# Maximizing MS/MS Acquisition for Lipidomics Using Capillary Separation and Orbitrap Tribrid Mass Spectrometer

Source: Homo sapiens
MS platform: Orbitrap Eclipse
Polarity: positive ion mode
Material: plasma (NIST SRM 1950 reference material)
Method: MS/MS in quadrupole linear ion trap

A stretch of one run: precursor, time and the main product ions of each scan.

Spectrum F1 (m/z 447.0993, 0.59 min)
57.0040(101)
71.0620(300)
72.9590(129)
85.0941(240)
91.0180(467)
92.1201(89)
93.0050(101)
98.9690(256)
100.0080(130)
149.0390(844)
151.0411(64)
166.9220(260)
168.9230(57)
203.1460(63)
205.1421(50)
223.0430(98)
225.1140(188)
227.0511(62)
327.0291(43)
342.7201(114)
358.4041(41)
358.9830(213)
359.8020(203)
360.3000(60)
360.9580(999)
431.1060(59)

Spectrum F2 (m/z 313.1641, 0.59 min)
54.9660(445)
81.0090(280)
91.0441(999)
92.0881(508)
99.1100(60)
149.0500(423)
149.9530(332)
225.0950(557)

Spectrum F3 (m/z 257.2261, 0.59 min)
54.8970(279)
56.9231(845)
69.0590(277)
71.0051(295)
81.0800(114)
83.0300(130)
84.9260(165)
95.0730(104)
96.9031(89)
99.0531(167)
108.0490(999)
111.0021(111)
113.0831(107)
120.8380(106)
121.1601(188)
121.9821(173)
136.0240(392)
142.0780(327)
143.0141(109)
153.0870(114)
164.9490(106)
173.1571(114)
175.1470(144)
183.0740(176)
197.1430(213)
210.9950(127)
212.9730(110)
239.1960(123)

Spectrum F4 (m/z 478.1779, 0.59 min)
72.9850(174)
90.9850(159)
149.0640(534)
149.9471(161)
151.0340(163)
167.0190(335)
169.0491(196)
221.0350(545)
222.0701(211)
223.0410(469)
224.9870(625)
226.0960(217)
227.0590(515)
239.1100(748)
240.0960(326)
241.0770(589)
281.1730(113)
295.0240(223)
296.1681(134)
297.0400(594)
299.1021(452)
299.9640(151)
300.9401(712)
315.1121(148)
355.1920(175)
369.2110(128)
370.1051(149)
371.0811(999)

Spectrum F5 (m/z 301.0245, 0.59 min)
81.0031(186)
95.0680(217)
97.1210(265)
99.0640(640)
105.0221(205)
109.1030(253)
113.0210(270)
124.9270(176)
125.9730(251)
127.1600(204)
149.0890(182)
159.0181(179)
164.9800(187)
173.0060(326)
174.0980(231)
189.1081(191)
214.9320(359)
217.0531(327)
229.1270(229)
241.0991(253)
242.0400(999)
254.7110(339)
255.1300(493)
260.2021(234)
265.1850(213)
283.0920(618)
283.8560(195)
285.0840(455)

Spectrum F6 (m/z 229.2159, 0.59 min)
54.9281(92)
69.0871(182)
82.9560(51)
95.0161(59)
96.9700(41)
100.0400(999)
108.0660(306)
109.0910(57)
114.1020(93)
115.0210(86)
151.0210(82)

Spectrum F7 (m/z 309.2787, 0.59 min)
56.9450(103)
58.9660(999)
95.1250(45)
116.9760(46)
123.0111(82)

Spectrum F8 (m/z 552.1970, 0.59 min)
91.0490(134)
149.0060(160)
149.9460(67)
167.1021(336)
169.0400(65)
221.0770(641)
222.0060(230)
223.1270(513)
225.1110(587)
226.0291(111)
226.9160(482)
239.0700(999)
240.0201(343)
241.1210(880)
281.0561(58)
283.0360(71)
285.0351(70)
295.0981(246)
296.0860(108)
297.0360(340)
299.1070(225)
300.0080(95)
300.9820(315)
354.9831(95)
357.1411(99)
369.1000(156)
370.1610(110)
371.0790(433)

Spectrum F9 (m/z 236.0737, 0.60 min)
44.9500(44)
55.9191(83)
56.9870(371)
57.9121(124)
76.9510(100)
95.0210(445)
104.1220(131)
105.0871(58)
133.1131(62)
140.9620(446)
178.9930(109)
180.1450(278)
218.0511(62)
218.9860(999)

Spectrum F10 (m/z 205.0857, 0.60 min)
57.0011(148)
83.9620(140)
86.0080(509)
87.9401(544)
93.0870(156)
97.0370(265)
99.9740(550)
105.9690(242)
107.8670(133)
119.1130(312)
119.9290(195)
121.1231(285)
121.9101(265)
123.1421(253)
123.9070(160)
125.1510(148)
135.1540(198)
135.9780(204)
136.9471(162)
144.9240(362)
147.8900(310)
149.1130(434)
150.0480(999)
163.9330(181)
167.9741(210)
178.0080(506)
187.9480(256)
188.9060(280)

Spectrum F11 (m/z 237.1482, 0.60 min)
54.9981(300)
56.9890(459)
58.9590(999)
71.0380(186)
83.1030(199)
93.0961(296)
94.9790(565)
97.1280(144)
105.0200(253)
109.0140(296)
110.9410(326)
118.9820(298)
121.0800(392)
125.0351(147)
137.1260(288)
140.9851(189)
144.9130(361)
149.1850(226)
159.0201(257)
161.0200(374)
163.0380(188)
177.1610(283)
179.0770(220)
181.0070(198)
191.1560(343)
219.1440(167)
219.7521(258)
220.1621(199)

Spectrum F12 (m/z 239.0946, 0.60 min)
55.0461(75)
56.9331(320)
59.0181(130)
66.9550(77)
72.9770(459)
74.0650(159)
84.9660(128)
90.0790(96)
91.0561(260)
92.0681(197)
98.9060(106)
103.0921(77)
104.9670(188)
105.9530(121)
108.9371(185)
110.9580(117)
123.9821(148)
139.0000(70)
156.0511(106)
158.1501(77)
164.0970(85)
166.2091(98)
175.0550(70)
180.0501(165)
195.1340(145)
198.0231(108)
221.9281(999)
223.2341(97)

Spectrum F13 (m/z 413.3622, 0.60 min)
57.0201(517)
71.0310(330)
85.1220(357)
87.1030(101)
99.0380(109)
101.0040(227)
111.0160(623)
115.1251(217)
120.9840(176)
128.8900(247)
134.9750(151)
141.8640(174)
157.0190(78)
185.1030(99)
188.8600(155)
189.1600(130)
200.9630(85)
206.8200(73)
211.1690(106)
227.0180(77)
255.1041(115)
256.1520(193)
301.1330(999)
333.1131(80)
377.4240(111)
382.3340(144)
385.2100(110)
395.1750(77)

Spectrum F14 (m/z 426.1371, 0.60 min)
57.0460(306)
101.0170(484)
111.0800(139)
114.0590(147)
136.9270(133)
141.9740(217)
163.0831(123)
210.1140(314)
216.7611(164)
228.9130(999)
229.2550(343)
268.1821(236)
270.9460(820)
278.3350(254)
278.9970(139)
282.0611(250)
304.1390(124)
311.8100(192)
329.1820(164)
331.9450(150)
335.2971(286)
348.9010(557)
349.2340(337)
361.1810(219)
370.1130(167)
373.1281(319)
408.1941(323)
409.2980(134)

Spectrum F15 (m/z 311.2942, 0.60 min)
56.9331(64)
71.0040(49)
73.0010(175)
91.0550(147)
221.0531(789)
224.9940(418)
227.1200(50)
239.0721(999)

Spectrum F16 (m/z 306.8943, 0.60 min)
58.9330(56)
91.0040(113)
99.0601(127)
99.8631(48)
120.9161(999)
145.0760(75)
149.0131(69)
162.8430(62)
165.8970(51)
199.1330(49)
212.9610(503)
219.0971(41)
229.1311(44)
233.0090(49)
265.0170(50)
279.0190(55)
289.0811(59)

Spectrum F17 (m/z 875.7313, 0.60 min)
108.0910(229)
153.9880(96)
159.1761(83)
182.1220(109)
189.0271(82)
213.1051(94)
348.1400(61)
355.8070(125)
388.8510(81)
405.0301(100)
449.3920(999)
450.0601(176)
501.1081(82)
523.5360(84)
548.7930(84)
568.3800(89)
624.9521(92)
648.9620(181)
649.4100(174)
664.2170(141)
665.9230(85)
669.9970(75)
673.3930(69)
679.6370(229)
727.2570(127)
732.1720(81)
738.5770(102)
742.3850(89)

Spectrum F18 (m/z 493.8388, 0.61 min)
80.8971(871)
82.9300(840)
124.8900(424)
195.9470(591)
204.8040(467)
208.7721(619)
223.0471(512)
238.2600(652)
268.8191(424)
273.7620(709)
285.7190(482)
288.9100(460)
310.8280(844)
334.7420(555)
340.9530(999)
348.0130(559)
380.0010(795)
385.8710(615)
394.3460(585)
399.7670(435)
421.6951(582)
425.8480(779)
438.6550(496)
441.2790(537)
444.0330(665)
471.8210(740)
475.2350(786)
476.3190(614)

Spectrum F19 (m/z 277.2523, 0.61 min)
54.9621(69)
56.9521(358)
68.9490(49)
80.9921(69)
97.1030(73)
98.9680(59)
119.1130(98)
121.0880(93)
123.0250(85)
133.0051(97)
134.9980(49)
136.9520(96)
149.1430(57)
156.9980(368)
159.0730(369)
160.9580(98)
165.0460(160)
171.0551(91)
173.0350(58)
174.9711(64)
179.1040(185)
183.1561(119)
193.2360(93)
201.0661(57)
202.9480(70)
217.2081(67)
221.0050(214)
235.1900(999)

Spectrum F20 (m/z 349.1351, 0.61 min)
57.0240(208)
59.0271(98)
64.9790(64)
71.0760(74)
81.0281(114)
85.0160(143)
98.9380(126)
112.9340(87)
121.1300(63)
143.0360(59)
147.0000(999)
148.8470(341)
149.1850(71)
164.0601(55)
172.9850(58)
185.0141(62)
211.1060(90)
213.0500(57)
216.0500(52)
228.9991(210)
232.9760(102)
235.0330(57)
248.9491(58)
281.2801(55)
289.2620(69)
300.9060(53)
305.2941(67)
331.2930(112)

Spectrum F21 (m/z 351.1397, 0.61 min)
56.9370(114)
58.9100(49)
64.9700(51)
68.9740(47)
71.0050(40)
85.0390(82)
91.0310(56)
101.0520(999)
103.1210(53)
109.0950(55)
133.0891(57)
150.9410(51)
171.0010(61)
182.1090(44)
191.0540(87)
202.1371(44)
210.0580(89)
228.0690(412)
245.1230(41)
247.0530(66)
305.1700(115)
328.8391(59)
332.9701(100)

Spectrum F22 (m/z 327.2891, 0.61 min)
57.0090(44)
67.0080(40)
71.0610(49)
85.0820(46)
95.0090(89)
98.9830(999)
131.0360(51)
137.0921(42)
152.0910(51)
153.0060(173)
170.9310(49)
174.9420(135)
215.0000(57)
228.2010(42)
229.0151(117)
233.0400(301)
250.9920(136)

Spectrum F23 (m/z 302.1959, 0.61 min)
57.0080(302)
68.9291(345)
81.1040(187)
83.0570(137)
95.0960(472)
98.9810(999)
99.9460(318)
109.0921(417)
121.0000(284)
127.1700(117)
130.8530(123)
132.9070(208)
135.0711(222)
137.0711(201)
141.1721(189)
161.0760(121)
168.1281(135)
175.1861(220)
192.7950(122)
199.0621(175)
213.0731(325)
214.0811(184)
231.0380(138)
257.2120(288)
267.2180(165)
284.8860(289)
285.2650(757)
286.0551(194)

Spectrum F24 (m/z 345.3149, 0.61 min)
54.9160(152)
56.9120(102)
66.9641(117)
83.9871(102)
85.0220(83)
91.0591(124)
98.8841(119)
102.0630(94)
104.9680(114)
115.9370(78)
134.0660(83)
137.0970(120)
175.0280(178)
177.1090(253)
189.1010(279)
193.1981(151)
204.0600(322)
214.9660(157)
220.2200(101)
222.0570(999)
247.0831(67)
251.2460(68)
271.2870(161)
285.0680(70)
298.9680(68)
309.9420(134)
317.1011(102)
327.0200(110)

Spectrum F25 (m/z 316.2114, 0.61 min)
54.9260(601)
55.8910(287)
56.9890(999)
70.9970(401)
72.0390(270)
81.0230(757)
90.9070(506)
92.0881(545)
92.9170(268)
94.9861(291)
97.0300(448)
101.9780(416)
109.0200(308)
121.0400(447)
122.0580(351)
123.1340(433)
139.0841(451)
140.0411(700)
149.1440(353)
149.9671(628)
176.1600(314)
178.9600(277)
203.0760(839)
204.0270(517)
216.1210(636)
226.7990(264)
227.1180(266)
260.1890(443)

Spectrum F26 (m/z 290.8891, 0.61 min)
57.0010(999)
93.1051(154)
94.9930(214)
99.0280(122)
100.9970(583)
105.0100(663)
120.9721(936)
125.8830(148)
132.9541(222)
147.1680(439)
148.9220(254)
159.0751(234)
160.9321(272)
179.1020(199)
189.0831(178)
190.9400(201)
197.1440(474)
201.0351(159)
216.8890(327)
219.0721(532)
220.8990(167)
226.8060(142)
228.7890(149)
233.0350(212)
245.1471(134)
250.1360(188)
273.2130(577)
273.9870(350)

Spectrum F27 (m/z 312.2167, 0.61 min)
56.9930(141)
58.9601(41)
73.0120(178)
87.0020(43)
91.0701(261)
91.9940(46)
95.1270(55)
107.0491(52)
121.1381(62)
142.0411(99)
161.0640(44)
221.1580(275)
222.0270(847)
224.9891(176)
225.9730(534)
227.1031(48)
227.9141(65)
239.0140(430)
240.0850(999)

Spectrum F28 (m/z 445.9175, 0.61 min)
73.0490(329)
74.0170(92)
91.1190(300)
92.0790(95)
99.0161(999)
148.9630(141)
149.8930(134)
167.0231(140)
167.9841(44)
208.9890(136)
221.8700(43)
224.0550(81)
225.0710(81)
225.8710(49)
239.8631(74)
241.0290(78)
301.9101(45)
318.8260(86)
325.8420(90)
340.9531(88)
341.9460(196)
342.7630(61)
358.6870(93)
359.1040(245)
359.8500(507)
360.2041(458)
407.7130(49)
429.8971(62)

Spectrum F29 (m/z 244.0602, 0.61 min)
54.9721(699)
72.9020(215)
81.0060(57)
83.1021(999)
84.9550(90)
97.0490(52)
111.9710(127)
120.9880(42)
130.0260(87)
131.8770(66)
157.9730(58)
159.9261(345)
169.8830(46)
180.1070(71)
188.0810(119)
215.9070(158)
226.2401(109)
233.8841(43)

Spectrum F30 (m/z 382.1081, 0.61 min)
58.9791(512)
80.9540(276)
86.9921(999)
99.1111(185)
101.0570(508)
114.0040(231)
142.1520(372)
161.1370(220)
164.1031(393)
164.8671(384)
188.0110(255)
213.2181(370)
217.1220(365)
225.2470(180)
229.2911(187)
240.9041(919)
259.1131(284)
269.0620(243)
294.0310(298)
297.1810(206)
299.6920(250)
301.0940(262)
303.3010(185)
308.1600(233)
320.2071(494)
331.7740(193)
336.1020(428)
364.2131(486)

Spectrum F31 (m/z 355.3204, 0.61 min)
56.9890(54)
72.9240(563)
91.0350(663)
268.8810(156)
269.2430(65)
284.9831(999)

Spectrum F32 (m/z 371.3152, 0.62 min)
70.9661(240)
73.0350(788)
73.9160(88)
75.0601(142)
91.0201(873)
92.0421(104)
93.0030(207)
101.0260(136)
111.0200(318)
111.9911(157)
129.0030(413)
129.8250(94)
131.0130(138)
137.1420(144)
146.9500(99)
149.0960(234)
152.0031(89)
168.9490(113)
270.9801(367)
284.9060(630)
286.0390(245)
286.9910(999)
291.2591(101)
300.9871(188)
303.1271(89)
313.0320(92)
355.1440(221)
357.0691(536)

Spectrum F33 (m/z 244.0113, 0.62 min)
54.9461(871)
56.9371(40)
69.0931(43)
72.9690(270)
83.0530(999)
84.9890(77)
97.1141(47)
112.0110(87)
129.9850(49)
132.0560(48)
141.9860(73)
157.9600(70)
159.9320(381)
161.8760(67)
163.1230(63)
170.0350(42)
187.8271(47)
188.1680(55)
215.9090(138)
226.1370(104)
233.9460(56)

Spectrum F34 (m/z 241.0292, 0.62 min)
54.9761(295)
56.9680(999)
66.9530(169)
69.0370(680)
71.0130(168)
81.0190(296)
82.9880(505)
85.0820(258)
91.0621(310)
95.0770(325)
97.0210(532)
99.0781(161)
105.1340(336)
107.0630(258)
108.9460(331)
111.0310(386)
114.0461(302)
121.1630(162)
125.0140(191)
135.0690(325)
137.0750(183)
139.0380(288)
149.0000(143)
159.0020(179)
185.1450(235)
195.1991(234)
213.0600(335)
223.0740(648)

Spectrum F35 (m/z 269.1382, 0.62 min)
55.0080(441)
56.9170(276)
59.0231(101)
69.0980(132)
71.0200(228)
82.0151(99)
84.0090(82)
84.9080(64)
88.0000(286)
97.0430(100)
98.9501(999)
100.0511(738)
100.9360(89)
102.0111(67)
102.9631(131)
110.1011(81)
119.0751(67)
121.1360(86)
140.1370(119)
158.0530(630)
170.1060(157)
171.9670(69)
195.8811(149)
209.9401(91)
214.1960(63)
241.9461(108)
251.8170(91)
253.2131(77)

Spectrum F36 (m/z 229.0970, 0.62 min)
55.0210(256)
56.9810(109)
66.9360(94)
69.0270(380)
71.0511(43)
73.0010(42)
82.9720(81)
88.0900(136)
92.9681(55)
95.0631(105)
97.0000(60)
100.0530(999)
101.0330(49)
105.0900(83)
107.0090(51)
108.0930(769)
109.0860(95)
111.0480(107)
114.0500(192)
115.0490(192)
123.0980(70)
140.9880(42)
145.0090(63)
150.9810(138)
159.0741(65)
172.8590(43)
187.2221(67)
229.1001(850)

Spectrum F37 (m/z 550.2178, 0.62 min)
72.9311(179)
148.9630(398)
167.0970(308)
168.0881(129)
169.0450(133)
221.0900(779)
222.0650(634)
223.0730(918)
224.2070(559)
225.1270(439)
226.0491(453)
226.9780(431)
227.8921(323)
239.0271(824)
240.0950(861)
241.0311(999)
242.1210(393)
295.9380(283)
297.0490(339)
297.9000(137)
298.2090(278)
299.1050(161)
300.1610(339)
300.8680(145)
355.1071(159)
355.9521(185)
371.2790(240)
371.9570(344)

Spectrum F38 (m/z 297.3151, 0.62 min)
54.9361(293)
57.0620(269)
59.0020(70)
69.0000(124)
71.0610(171)
72.9420(200)
75.0170(75)
81.0690(307)
83.0970(154)
85.0910(97)
87.0360(44)
91.0350(186)
92.9500(84)
97.0590(132)
99.0360(41)
121.0111(52)
125.0740(47)
149.0461(48)
225.0530(412)
225.9480(153)
227.1111(999)
228.0591(46)
228.9440(151)
280.9290(153)
283.0221(186)

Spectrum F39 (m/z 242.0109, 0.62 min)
54.9000(264)
69.0281(248)
81.0620(385)
83.1160(181)
84.9600(294)
86.0440(978)
99.9730(174)
100.8880(169)
111.0510(168)
114.0430(535)
123.0130(315)
126.1040(750)
129.9621(172)
136.0650(334)
139.9521(254)
157.9201(999)
159.1091(304)
159.9661(521)
175.9080(399)
185.0000(214)
185.9350(175)
197.1300(279)
207.1821(214)
213.9451(244)
215.9371(472)
223.9520(307)
224.2560(266)
225.2640(187)

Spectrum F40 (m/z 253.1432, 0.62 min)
54.8960(95)
57.0060(629)
66.9710(151)
68.9380(239)
83.0970(246)
85.0130(235)
95.0321(549)
96.9710(221)
98.9790(999)
108.9840(317)
113.0720(108)
122.9270(148)
125.0810(96)
133.0880(202)
137.0751(242)
141.0120(758)
147.0871(110)
151.1540(95)
153.0070(98)
165.1150(100)
174.9281(117)
179.0670(315)
193.1010(130)
197.1120(987)
210.9451(108)
216.9850(114)
225.2500(152)
235.1450(204)

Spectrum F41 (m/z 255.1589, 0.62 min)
54.9071(417)
56.9331(999)
67.0011(169)
69.0240(857)
71.0380(439)
81.0580(329)
85.0470(341)
92.9861(160)
94.9821(501)
97.0610(511)
99.0050(414)
107.0110(190)
109.0730(411)
111.1240(367)
114.0960(307)
123.0591(224)
125.0910(160)
135.0900(369)
137.0180(235)
139.1800(267)
142.0820(366)
149.1881(231)
159.0770(205)
167.1440(181)
195.2220(247)
199.2040(371)
219.1840(182)
237.1180(283)

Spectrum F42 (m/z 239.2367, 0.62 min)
44.9150(371)
55.0030(75)
56.9281(147)
59.0331(71)
68.9370(63)
70.9750(55)
73.0061(264)
80.9821(118)
89.0430(228)
91.0230(689)
95.0780(150)
97.0390(94)
105.0990(293)
107.0290(84)
109.0780(163)
118.9770(127)
120.9380(92)
123.0260(187)
132.9951(135)
137.0110(63)
148.9631(60)
160.9941(117)
163.0291(164)
165.0060(70)
183.0140(61)
195.0450(70)
211.0040(60)
221.1420(999)

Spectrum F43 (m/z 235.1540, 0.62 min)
56.9441(990)
81.0040(40)
95.1191(63)
100.9811(70)
123.0650(78)
175.0901(52)
179.0461(999)
217.2130(64)

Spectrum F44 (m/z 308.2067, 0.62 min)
56.9360(399)
58.9230(429)
73.0040(188)
80.8780(110)
89.0860(82)
90.9530(88)
101.0900(999)
120.8810(214)
122.0530(213)
123.1671(65)
129.0100(149)
135.0940(159)
148.9970(68)
152.9740(87)
158.8921(97)
170.9370(113)
179.0590(102)
189.7970(83)
213.1910(97)
213.7750(78)
214.0860(175)
234.2191(64)
248.9771(283)
250.8510(70)
252.2070(113)
260.8690(75)
286.3090(70)
290.3091(174)

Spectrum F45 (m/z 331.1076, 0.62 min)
54.9790(50)
72.8950(71)
81.0640(46)
91.0180(99)
98.9940(999)
101.0410(57)
108.0830(235)
117.0290(40)
161.0850(47)
177.0560(61)
228.8680(41)
313.0530(46)

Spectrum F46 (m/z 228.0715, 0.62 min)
55.0041(999)
69.0210(45)
73.0200(191)
83.0800(456)
209.0720(56)

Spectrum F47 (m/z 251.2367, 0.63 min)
56.9771(146)
58.9341(999)
95.0570(90)
99.0320(242)
109.1090(42)
120.0390(119)
149.0031(390)
152.9880(94)
233.1151(75)

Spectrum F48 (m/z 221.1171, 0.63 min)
73.0161(966)
74.0150(483)
74.9030(43)
87.0130(123)
90.9591(999)
92.0881(534)
93.0050(49)
94.9211(53)
96.1061(49)
204.0480(385)

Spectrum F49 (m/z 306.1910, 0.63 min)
56.9170(74)
58.9310(108)
81.0210(42)
82.9540(71)
90.9180(85)
95.0321(90)
97.0661(85)
99.0511(78)
109.0210(64)
113.0391(67)
121.1090(999)
123.1421(65)
135.0230(56)
136.8790(49)
140.9491(41)
151.0340(43)
153.1321(42)
159.0741(62)
161.0801(41)
175.1090(41)
205.1850(45)
208.1210(42)
212.7610(41)
213.1391(374)
224.9570(59)
261.0821(122)
289.0131(171)

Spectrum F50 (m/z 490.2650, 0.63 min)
69.0140(114)
87.0030(104)
99.0660(999)
115.0420(115)
157.2030(119)
159.1840(184)
162.9930(109)
177.1400(211)
185.1600(256)
228.0740(157)
253.9350(108)
263.9550(156)
266.7701(145)
268.9990(230)
288.7260(124)
307.0331(113)
319.0990(131)
343.4040(190)
345.2550(191)
354.6941(138)
357.2461(155)
375.8130(120)
383.2090(105)
419.6630(321)
420.1610(185)
444.2390(159)
444.9860(123)
454.7090(251)

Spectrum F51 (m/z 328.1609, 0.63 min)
99.0090(999)
129.1420(68)
174.9980(107)
176.9991(43)
221.0381(40)
222.0631(73)
226.0701(41)
240.0741(106)
